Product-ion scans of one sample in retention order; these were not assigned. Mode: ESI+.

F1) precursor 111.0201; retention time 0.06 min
	56.9652 [13%]
	70.9419 [4%]
	79.0180 [17%]
	87.0040 [81%]
	88.0042 [99%]
	88.0231 [20%]
	89.0019 [24%]
	96.0092 [14%]
	97.0095 [100%]
	98.0072 [23%]
	106.0146 [8%]

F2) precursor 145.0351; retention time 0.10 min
	56.9652 [4%]
	84.9597 [100%]
	97.0076 [9%]
	102.9702 [31%]
	116.9718 [5%]
	118.9673 [10%]
	120.9808 [26%]
	121.9661 [17%]
	122.0192 [92%]

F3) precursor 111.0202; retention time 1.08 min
	56.9652 [23%]
	79.0180 [33%]
	87.0041 [48%]
	88.0043 [94%]
	88.0231 [36%]
	89.0019 [23%]
	96.0093 [10%]
	97.0095 [100%]
	98.0072 [24%]
	106.0148 [7%]

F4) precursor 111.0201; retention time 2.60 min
	56.9652 [26%]
	79.0180 [33%]
	87.0040 [47%]
	88.0042 [97%]
	88.0231 [35%]
	89.0019 [24%]
	96.0093 [10%]
	97.0095 [100%]
	98.0071 [25%]
	106.0147 [8%]

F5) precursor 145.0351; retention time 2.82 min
	56.9652 [5%]
	84.9597 [100%]
	97.0075 [10%]
	102.9702 [36%]
	116.9720 [5%]
	118.9673 [8%]
	120.9807 [28%]
	121.9660 [17%]
	122.0191 [98%]

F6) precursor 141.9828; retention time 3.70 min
	56.9426 [7%]
	56.9652 [10%]
	59.9306 [5%]
	70.0127 [9%]
	72.9373 [22%]
	79.0179 [100%]
	88.0231 [93%]
	90.9476 [18%]
	97.0075 [6%]
	97.0282 [9%]
	108.9582 [7%]
	113.9636 [46%]
	116.9721 [8%]
	118.9676 [33%]
	120.0235 [24%]
	131.9740 [31%]
	139.9877 [4%]

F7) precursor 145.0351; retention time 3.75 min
	62.9294 [6%]
	84.9598 [64%]
	97.0076 [10%]
	100.1121 [6%]
	102.9702 [24%]
	118.9673 [6%]
	120.9808 [17%]
	121.9661 [33%]
	122.0192 [100%]

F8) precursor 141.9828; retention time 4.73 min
	56.9652 [12%]
	70.0127 [9%]
	72.9373 [10%]
	79.0180 [100%]
	88.0231 [100%]
	90.9477 [7%]
	97.0283 [9%]
	113.9636 [20%]
	116.9720 [5%]
	118.9674 [24%]
	120.0235 [8%]
	131.9741 [13%]

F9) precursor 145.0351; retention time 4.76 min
	62.9294 [12%]
	81.0144 [6%]
	84.9597 [46%]
	90.0195 [6%]
	97.0076 [11%]
	100.1119 [7%]
	102.9702 [16%]
	103.9555 [4%]
	118.9672 [6%]
	120.9808 [14%]
	121.9660 [64%]
	122.0191 [100%]

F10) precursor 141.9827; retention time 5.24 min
	56.9652 [10%]
	70.0127 [7%]
	72.9373 [6%]
	79.0180 [99%]
	88.0231 [100%]
	90.9475 [6%]
	97.0283 [8%]
	113.9636 [14%]
	116.9718 [6%]
	118.9673 [22%]
	120.0235 [6%]
	131.9741 [10%]

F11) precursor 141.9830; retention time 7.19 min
	56.9652 [12%]
	70.0127 [9%]
	79.0180 [100%]
	88.0231 [98%]
	97.0283 [6%]
	113.9636 [9%]
	118.9673 [13%]
	131.9742 [6%]

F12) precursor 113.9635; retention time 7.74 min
	71.0293 [100%]
	72.9373 [10%]
	80.0345 [39%]
	83.0605 [12%]
	90.0006 [15%]
	90.9477 [8%]
	91.0008 [20%]
	91.0572 [8%]
	99.0060 [20%]
	100.0058 [12%]
	100.0242 [6%]

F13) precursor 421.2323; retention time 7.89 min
	86.0964 [7%]
	146.9817 [35%]
	184.0732 [13%]
	203.0432 [6%]
	221.0550 [11%]
	321.1429 [31%]
	322.1466 [2%]
	421.2323 [100%]

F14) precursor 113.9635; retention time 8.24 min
	59.0608 [5%]
	71.0293 [100%]
	72.9374 [8%]
	80.0345 [43%]
	83.0604 [15%]
	90.0007 [16%]
	90.9477 [6%]
	91.0008 [25%]
	91.0573 [9%]
	96.0809 [5%]
	99.0060 [20%]
	100.0059 [15%]
	100.0243 [5%]

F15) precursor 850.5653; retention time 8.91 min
	86.0965 [48%]
	104.1071 [5%]
	131.0392 [5%]
	146.9817 [39%]
	162.9557 [18%]
	184.0734 [100%]
	324.8056 [5%]
	588.6143 [6%]

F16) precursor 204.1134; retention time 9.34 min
	72.9376 [4%]
	112.9669 [15%]
	113.9638 [100%]
	122.0714 [8%]
	130.9771 [5%]
	131.9742 [57%]
	146.9613 [4%]
	154.9900 [7%]
	162.1025 [8%]
	162.9066 [6%]
	163.0984 [8%]
	186.1033 [5%]
	204.1107 [22%]

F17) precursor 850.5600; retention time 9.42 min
	86.0965 [40%]
	146.9819 [26%]
	162.9558 [15%]
	184.0733 [100%]
	185.0769 [5%]
	782.5641 [4%]

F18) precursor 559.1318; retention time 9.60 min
	69.0494 [3%]
	73.0474 [4%]
	91.0572 [13%]
	93.0545 [5%]
	119.0921 [3%]
	225.0603 [12%]
	226.0649 [4%]
	227.0406 [6%]
	239.1340 [3%]
	245.0524 [3%]
	247.1216 [4%]
	301.0551 [3%]
	341.1977 [3%]
	358.0691 [7%]
	359.0637 [14%]
	366.2749 [3%]
	527.4017 [4%]
	559.1325 [100%]

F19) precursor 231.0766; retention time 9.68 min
	120.9646 [6%]
	148.0869 [26%]
	149.0824 [24%]
	167.9611 [7%]
	189.1138 [25%]
	190.0964 [12%]
	195.0569 [11%]
	213.0660 [58%]
	231.0767 [100%]

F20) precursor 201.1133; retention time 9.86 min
	103.9233 [6%]
	104.8793 [7%]
	107.0487 [9%]
	113.9645 [8%]
	117.9588 [6%]
	128.1434 [100%]
	128.9510 [11%]
	131.9739 [9%]
	159.1576 [10%]
	161.0943 [8%]
	184.0873 [10%]
	201.1136 [76%]

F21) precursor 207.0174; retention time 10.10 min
	83.0605 [7%]
	115.9641 [100%]
	116.9726 [8%]
	124.0868 [12%]
	133.9746 [52%]
	148.0869 [14%]
	156.9906 [8%]
	165.1136 [30%]
	165.9910 [5%]
	166.0974 [10%]
	184.0016 [17%]
	190.0968 [5%]

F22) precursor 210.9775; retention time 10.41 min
	72.0446 [18%]
	90.9766 [100%]
	194.0642 [17%]

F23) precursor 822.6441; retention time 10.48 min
	86.0966 [12%]
	146.9817 [11%]
	184.0734 [100%]

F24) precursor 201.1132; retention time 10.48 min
	80.9480 [19%]
	114.9548 [5%]
	128.1432 [100%]
	137.1602 [5%]
	160.0869 [6%]
	178.0049 [6%]
	201.1145 [87%]

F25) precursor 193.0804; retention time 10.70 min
	63.0507 [4%]
	71.0609 [6%]
	96.9951 [4%]
	111.0912 [5%]
	140.8521 [4%]
	150.1019 [6%]
	151.0868 [8%]
	152.0820 [11%]
	193.0806 [100%]

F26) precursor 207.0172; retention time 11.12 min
	73.0649 [6%]
	83.0604 [21%]
	91.9302 [5%]
	115.9638 [50%]
	124.0868 [20%]
	133.9745 [33%]
	148.0871 [10%]
	165.1135 [100%]
	166.0983 [8%]

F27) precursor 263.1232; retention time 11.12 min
	71.0606 [11%]
	128.8793 [4%]
	169.0335 [17%]
	174.0219 [4%]
	174.8863 [4%]
	263.1237 [100%]

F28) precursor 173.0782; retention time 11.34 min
	54.9913 [4%]
	60.0332 [4%]
	64.0772 [4%]
	64.9892 [4%]
	100.1118 [7%]
	130.0607 [5%]
	154.0717 [4%]
	173.0785 [100%]

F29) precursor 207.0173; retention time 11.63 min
	73.0654 [5%]
	83.0604 [9%]
	115.9641 [30%]
	124.0870 [21%]
	133.9746 [21%]
	148.0871 [12%]
	160.8876 [5%]
	165.1135 [100%]
	166.0976 [19%]
	184.0745 [6%]

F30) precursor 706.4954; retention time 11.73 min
	57.0704 [15%]
	327.0781 [12%]
	383.1404 [35%]
	439.2032 [67%]
	440.2060 [8%]
	495.2656 [100%]
	496.2715 [16%]
	551.3300 [44%]
	552.3338 [8%]
	607.3903 [37%]
	608.3919 [11%]
	663.4525 [23%]

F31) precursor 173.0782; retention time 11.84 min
	100.1114 [5%]
	146.9981 [5%]
	173.0787 [100%]

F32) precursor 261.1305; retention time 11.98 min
	63.9383 [7%]
	72.0218 [6%]
	85.9608 [7%]
	107.9670 [11%]
	261.1310 [100%]

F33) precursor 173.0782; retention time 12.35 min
	100.1120 [6%]
	118.9725 [4%]
	147.1304 [5%]
	173.0786 [100%]

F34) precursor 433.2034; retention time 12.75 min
	64.9777 [1%]
	87.0437 [1%]
	89.0596 [16%]
	90.0630 [1%]
	90.9765 [8%]
	92.9808 [2%]
	133.0857 [9%]
	158.9635 [3%]
	160.9686 [2%]
	177.1120 [2%]
	226.9518 [1%]
	228.9558 [2%]
	415.2549 [2%]
	433.2041 [100%]

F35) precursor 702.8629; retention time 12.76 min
	90.9766 [52%]
	158.9641 [57%]
	226.9515 [100%]
	294.9380 [5%]
	362.9264 [17%]

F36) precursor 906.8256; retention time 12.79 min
	86.0964 [9%]
	90.9765 [31%]
	146.9817 [10%]
	158.9640 [39%]
	184.0733 [13%]
	226.9514 [100%]
	294.9386 [4%]
	362.9261 [26%]
	430.9132 [19%]

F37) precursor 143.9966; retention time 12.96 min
	56.9652 [12%]
	70.0127 [12%]
	79.0179 [100%]
	84.9597 [9%]
	88.0231 [62%]
	121.9660 [22%]

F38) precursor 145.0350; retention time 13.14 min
	62.9293 [12%]
	81.0143 [11%]
	84.9597 [46%]
	90.0195 [10%]
	97.0075 [10%]
	102.9701 [15%]
	103.9553 [5%]
	120.9807 [12%]
	121.9660 [65%]
	122.0191 [100%]

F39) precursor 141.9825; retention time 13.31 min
	55.9348 [5%]
	56.9427 [13%]
	56.9652 [8%]
	70.0127 [7%]
	72.9373 [53%]
	79.0180 [60%]
	88.0231 [66%]
	90.9476 [37%]
	97.0075 [8%]
	97.0283 [6%]
	108.9582 [14%]
	113.9636 [100%]
	116.9723 [6%]
	118.9678 [18%]
	120.0235 [33%]
	131.9741 [72%]

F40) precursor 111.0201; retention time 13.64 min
	56.9652 [28%]
	70.0126 [4%]
	79.0180 [40%]
	87.0041 [77%]
	88.0042 [100%]
	88.0231 [45%]
	89.0019 [22%]
	96.0092 [15%]
	97.0095 [100%]
	98.0071 [25%]
	106.0147 [9%]

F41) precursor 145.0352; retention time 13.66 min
	56.9652 [4%]
	84.9598 [98%]
	97.0076 [10%]
	102.9703 [35%]
	116.9720 [4%]
	118.9674 [9%]
	120.9809 [28%]
	121.9662 [17%]
	122.0193 [100%]
	138.9914 [4%]

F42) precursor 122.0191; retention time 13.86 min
	56.9652 [27%]
	70.0127 [9%]
	79.0180 [95%]
	84.9597 [4%]
	88.0231 [100%]
	97.0076 [10%]
	97.0284 [8%]
	122.0191 [37%]

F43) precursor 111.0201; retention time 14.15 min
	56.9652 [25%]
	70.0127 [4%]
	79.0180 [34%]
	87.0041 [61%]
	88.0042 [94%]
	88.0231 [35%]
	89.0019 [22%]
	96.0093 [11%]
	97.0095 [100%]
	98.0072 [23%]
	106.0147 [8%]

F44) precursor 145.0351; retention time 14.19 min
	84.9598 [82%]
	97.0076 [10%]
	102.9702 [28%]
	116.9722 [4%]
	118.9673 [6%]
	120.9808 [21%]
	121.9661 [18%]
	122.0192 [100%]

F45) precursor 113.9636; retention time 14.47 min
	55.9348 [15%]
	72.9374 [14%]
	73.0470 [18%]
	90.9477 [10%]
	91.0573 [100%]

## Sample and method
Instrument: Q Exactive
Study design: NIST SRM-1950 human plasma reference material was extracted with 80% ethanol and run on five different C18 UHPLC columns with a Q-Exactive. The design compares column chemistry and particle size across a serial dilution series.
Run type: blank
Method: Luna 1.6 um C18 PS
Title: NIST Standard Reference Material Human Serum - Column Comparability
